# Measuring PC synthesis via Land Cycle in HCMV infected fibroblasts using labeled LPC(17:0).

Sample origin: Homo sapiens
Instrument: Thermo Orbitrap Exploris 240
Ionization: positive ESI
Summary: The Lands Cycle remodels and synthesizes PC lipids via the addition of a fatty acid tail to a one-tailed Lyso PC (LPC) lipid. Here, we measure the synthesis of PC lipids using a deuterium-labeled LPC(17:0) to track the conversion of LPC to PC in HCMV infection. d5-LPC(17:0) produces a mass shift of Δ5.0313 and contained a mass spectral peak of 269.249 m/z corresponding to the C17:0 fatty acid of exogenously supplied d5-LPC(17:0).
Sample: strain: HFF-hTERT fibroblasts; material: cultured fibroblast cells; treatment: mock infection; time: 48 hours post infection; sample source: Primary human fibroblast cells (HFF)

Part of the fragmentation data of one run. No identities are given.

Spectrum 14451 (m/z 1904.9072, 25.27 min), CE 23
218.054:100;1664.054:99;
154.231:97;879.751:93;
383.957:85;154.309:84;
183.247:82;481.448:81;
265.007:78

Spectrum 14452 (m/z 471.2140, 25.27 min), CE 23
471.214:100;57.332:21;
418.006:18;125.702:17;
60.413:17;115.731:17;
92.450:16;110.452:16;
109.676:16

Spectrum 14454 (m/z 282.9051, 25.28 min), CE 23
202.066:100;79.942:89;
181.059:75

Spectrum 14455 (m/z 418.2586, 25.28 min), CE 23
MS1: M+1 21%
281.108:100;150.886:90;
362.713:87;227.082:79;
393.350:79;316.146:78;
136.007:77;203.126:74;
281.919:74

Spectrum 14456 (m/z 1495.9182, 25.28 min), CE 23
964.885:100;231.234:80;
495.341:80;520.326:78;
861.987:78;1274.015:75;
694.590:73;883.628:71;
739.712:64;564.663:62

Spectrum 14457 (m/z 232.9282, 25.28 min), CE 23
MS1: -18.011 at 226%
202.089:100;222.850:57;
153.020:51

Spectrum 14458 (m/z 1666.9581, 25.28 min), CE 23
303.719:100;336.940:98;
198.865:87;203.071:78

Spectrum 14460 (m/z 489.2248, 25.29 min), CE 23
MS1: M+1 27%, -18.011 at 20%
489.224:100;418.995:9;
400.984:8;67.986:8;
171.944:7;387.716:7;
247.234:6;245.251:6;
129.100:6

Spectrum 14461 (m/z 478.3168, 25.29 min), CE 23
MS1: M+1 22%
80.023:100;449.063:94;
300.290:93;374.794:85;
140.139:82;246.893:80

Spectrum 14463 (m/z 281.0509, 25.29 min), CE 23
281.051:100;74.907:30;
55.932:30;73.050:29;
245.202:28

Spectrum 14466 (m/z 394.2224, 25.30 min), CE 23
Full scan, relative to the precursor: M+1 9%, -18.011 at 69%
50.911:100;268.885:98;
230.255:98;342.285:89;
56.902:81

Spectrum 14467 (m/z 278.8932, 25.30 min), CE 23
88.979:100;154.145:100;
234.169:86;57.014:86;
259.004:83;179.162:80
